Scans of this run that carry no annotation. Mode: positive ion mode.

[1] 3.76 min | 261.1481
STRONG (>25%): 98.976, 99.981, 140.004, 159.034, 160.035 | MEDIUM (5-25%): 88.110, 88.119, 102.970, 141.007, 158.998, 160.000, 200.065, 201.064, 216.146, 220.053, 220.093 | WEAK (<5%): 71.954, 159.905, 160.012, 177.073, 201.028, 219.049

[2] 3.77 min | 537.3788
STRONG (>25%): 385.296, 403.307, 537.378 | MEDIUM (5-25%): 59.062, 69.036, 111.049, 129.053, 147.065, 239.238, 519.375 | WEAK (<5%): 59.067, 85.028, 85.105, 88.112, 100.113, 101.125, 109.099, 147.076, 221.091, 234.940, 282.055, 502.439

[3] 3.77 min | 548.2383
STRONG (>25%): 217.125, 291.146, 531.213, 548.237 | MEDIUM (5-25%): 117.035, 159.083, 175.061, 175.076, 267.004, 355.072 | WEAK (<5%): 101.042, 119.086, 133.015, 191.057, 207.033, 233.102, 249.088, 365.160, 513.437, 531.289, 531.432, 531.452

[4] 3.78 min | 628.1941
STRONG (>25%): 223.064, 355.071, 371.102, 445.121, 628.196 | MEDIUM (5-25%): 207.033, 267.000, 281.052, 297.083, 341.019, 429.090, 593.158, 611.170 | WEAK (<5%): 73.049, 147.066, 149.044, 221.085, 241.074, 389.114

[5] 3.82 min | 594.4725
STRONG (>25%): 594.472 | MEDIUM (5-25%): 100.112, 279.233, 405.379, 559.475, 577.344, 577.486 | WEAK (<5%): 119.089, 165.122, 245.224, 265.217, 297.245, 375.321, 428.975, 457.018, 477.420, 487.053, 523.454, 541.451, 541.471, 577.278, 577.408

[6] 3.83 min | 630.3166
STRONG (>25%): 355.070, 356.072, 357.069, 371.101, 372.102, 373.100, 447.119 | MEDIUM (5-25%): 223.063, 224.064, 225.060, 266.998, 268.997, 281.051, 282.053, 283.049, 341.021, 343.017, 431.086, 445.120, 446.121, 595.158, 613.165

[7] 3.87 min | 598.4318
STRONG (>25%): 405.372, 545.491, 563.500, 581.520, 598.427 | MEDIUM (5-25%): 429.370, 527.479, 545.382, 581.411 | WEAK (<5%): 88.112, 279.234, 317.177, 320.195, 447.377, 447.393, 478.364, 501.381, 527.379, 538.400, 563.374, 563.402, 581.385

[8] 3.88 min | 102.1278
STRONG (>25%): 60.048, 102.130 | MEDIUM (5-25%): 58.068, 60.084, 74.098 | WEAK (<5%): 53.004, 57.069, 72.083

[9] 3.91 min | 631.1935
STRONG (>25%): 356.071, 357.063, 358.070, 372.099, 373.100, 374.099, 631.189 | MEDIUM (5-25%): 59.063, 223.066, 224.060, 225.061, 268.999, 343.007, 355.069, 371.101, 446.117, 447.126, 448.116, 531.262, 532.283, 571.410, 599.496

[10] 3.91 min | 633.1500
STRONG (>25%): 184.074, 616.174, 633.153 | MEDIUM (5-25%): 498.152, 571.197 | WEAK (<5%): 102.127, 207.030, 225.058, 299.156, 357.080, 359.052, 360.882, 373.092, 374.094, 555.134, 571.171, 573.116, 573.161, 615.150, 615.179, 616.393, 616.423

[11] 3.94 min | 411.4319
STRONG (>25%): 100.112, 312.325, 411.426 | MEDIUM (5-25%): 57.075, 59.064, 83.089, 88.120, 150.024, 151.026, 223.103, 270.149, 310.078, 312.217, 324.208, 324.328, 393.280, 394.273, 394.291, 394.307 | WEAK (<5%): 55.058, 140.969, 149.033

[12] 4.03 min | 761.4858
STRONG (>25%): 219.174, 761.483 | MEDIUM (5-25%): 744.452 | WEAK (<5%): 163.112, 179.106, 203.143, 632.329, 688.395

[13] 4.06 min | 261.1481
STRONG (>25%): 98.976, 99.979, 140.003, 158.996, 159.036, 160.039 | MEDIUM (5-25%): 114.062, 140.999, 141.004, 141.039, 142.031, 144.096, 159.003, 159.904, 159.997, 177.074, 200.064, 201.061, 220.052, 220.092 | WEAK (<5%): 100.046, 149.077

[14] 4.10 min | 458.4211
STRONG (>25%): 88.113 | MEDIUM (5-25%): 88.077, 173.045, 398.343, 399.268, 441.324, 441.391 | WEAK (<5%): 83.087, 88.086, 100.109, 100.126, 132.136, 155.032, 234.972, 282.249, 283.248, 397.283, 398.290, 399.251, 405.354, 423.360, 441.349

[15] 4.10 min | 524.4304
STRONG (>25%): 479.373 | MEDIUM (5-25%): 153.056, 419.351, 461.359, 524.430 | WEAK (<5%): 151.077, 163.073, 165.089, 184.075, 251.166, 265.183, 279.197, 293.212, 307.227, 321.236, 335.259, 391.305, 391.323, 471.404, 471.428, 489.429, 506.358

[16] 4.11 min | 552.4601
STRONG (>25%): 552.464 | MEDIUM (5-25%): 74.098, 385.278, 479.376, 499.453, 517.442, 517.474 | WEAK (<5%): 88.115, 100.113, 235.201, 265.184, 355.073, 359.050, 391.360, 421.290, 453.347, 489.420, 492.263, 492.291, 507.348, 535.460, 535.480

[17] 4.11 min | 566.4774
STRONG (>25%): 88.113, 369.352, 566.475 | MEDIUM (5-25%): 479.376 | WEAK (<5%): 100.113, 147.117, 153.052, 161.131, 165.090, 177.090, 203.176, 243.210, 257.226, 279.198, 391.319, 419.350, 461.369, 513.449, 531.473, 548.384, 549.487, 564.648

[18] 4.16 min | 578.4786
STRONG (>25%): 543.478, 561.488 | MEDIUM (5-25%): 280.237, 479.375, 525.464 | WEAK (<5%): 100.113, 279.235, 281.243, 293.249, 307.259, 321.279, 347.178, 348.180, 404.242, 405.372, 419.355, 449.363, 460.302, 461.370, 463.368, 509.219, 560.481

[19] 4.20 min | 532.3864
STRONG (>25%): 532.381 | MEDIUM (5-25%): 351.254, 352.260, 353.305, 370.330, 412.283, 515.355 | WEAK (<5%): 100.114, 119.086, 142.130, 325.311, 329.204, 333.311, 367.324, 417.330, 473.269, 479.355, 497.445, 514.418, 514.433, 515.317, 515.428

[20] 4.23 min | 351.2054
STRONG (>25%): 351.203 | MEDIUM (5-25%): 84.084, 85.042, 127.086, 155.083, 157.103, 180.081, 197.128, 225.128, 225.161, 249.144, 250.165, 263.052, 268.128, 268.169 | WEAK (<5%): 101.117, 196.146, 222.123, 224.133, 244.929, 250.121, 309.182

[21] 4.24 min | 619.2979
STRONG (>25%): 619.295 | MEDIUM (5-25%): 589.282 | WEAK (<5%): 59.065, 117.010, 361.158, 473.283, 507.173, 519.220, 533.212, 559.231, 563.232, 563.260

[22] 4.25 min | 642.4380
STRONG (>25%): 357.264, 491.334, 625.408, 642.435 | MEDIUM (5-25%): 119.086, 211.204, 473.333, 597.322 | WEAK (<5%): 100.112, 111.045, 161.098, 193.198, 219.174, 281.252, 356.063, 369.222, 582.402, 582.433, 582.468, 604.448, 607.452, 607.479

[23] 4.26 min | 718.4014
STRONG (>25%): 718.399 | MEDIUM (5-25%): 100.113, 184.072, 464.332 | WEAK (<5%): 83.087, 88.114, 185.076, 463.333, 466.349, 574.397, 602.421, 614.176, 618.193, 619.313, 656.309, 658.444, 687.173, 700.466, 700.540, 701.219, 701.247

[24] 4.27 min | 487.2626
STRONG (>25%): 487.262 | MEDIUM (5-25%): 353.189 | WEAK (<5%): 83.049, 88.111, 97.074, 119.091, 133.068, 147.080, 156.094, 159.025, 171.110, 211.050, 320.922, 323.171, 399.254, 426.963

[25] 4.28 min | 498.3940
STRONG (>25%): 100.113, 399.255, 498.398 | MEDIUM (5-25%): 344.939, 372.976, 377.279, 378.274, 399.234, 463.418, 481.364 | WEAK (<5%): 57.070, 83.088, 100.136, 199.067, 199.074, 199.081, 257.242, 299.166, 316.908, 356.968, 445.397, 463.116

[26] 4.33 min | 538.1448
STRONG (>25%): 207.032, 223.064, 281.050, 521.115, 538.146 | MEDIUM (5-25%): 297.082, 299.062, 415.030, 503.099 | WEAK (<5%): 147.066, 191.000, 225.044, 265.023, 283.045, 326.957, 326.974, 341.017, 397.372, 431.073, 503.120, 505.092, 520.386

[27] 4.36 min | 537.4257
STRONG (>25%): 537.423 | MEDIUM (5-25%): 59.062, 385.291, 502.369, 520.236 | WEAK (<5%): 100.113, 281.051, 281.071, 282.055, 386.301, 386.313, 395.285, 429.367, 438.340, 438.403, 450.236, 454.244, 492.452, 501.491, 504.109, 519.370, 520.373

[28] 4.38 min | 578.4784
STRONG (>25%): 561.485 | MEDIUM (5-25%): 419.360, 479.374, 525.472, 543.474 | WEAK (<5%): 100.112, 147.117, 161.133, 263.237, 279.230, 280.242, 293.245, 307.262, 391.344, 403.361, 405.370, 417.379, 431.396, 449.371, 461.361, 491.396, 560.474

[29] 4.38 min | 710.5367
STRONG (>25%): 710.537 | MEDIUM (5-25%): 611.430 | WEAK (<5%): 100.114, 119.085, 237.164, 279.128, 281.136, 307.116, 331.303, 411.183, 429.187, 441.184, 531.267, 545.256, 621.416, 648.729, 650.409, 665.353, 666.423, 692.528, 693.378, 708.319

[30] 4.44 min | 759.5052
STRONG (>25%): 184.073, 219.176, 759.506 | MEDIUM (5-25%): 177.124, 185.076, 660.439, 699.368, 699.438, 742.442 | WEAK (<5%): 203.146, 655.387, 697.389, 699.193, 728.367

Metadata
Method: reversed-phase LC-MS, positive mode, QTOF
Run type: pooled QC
Title: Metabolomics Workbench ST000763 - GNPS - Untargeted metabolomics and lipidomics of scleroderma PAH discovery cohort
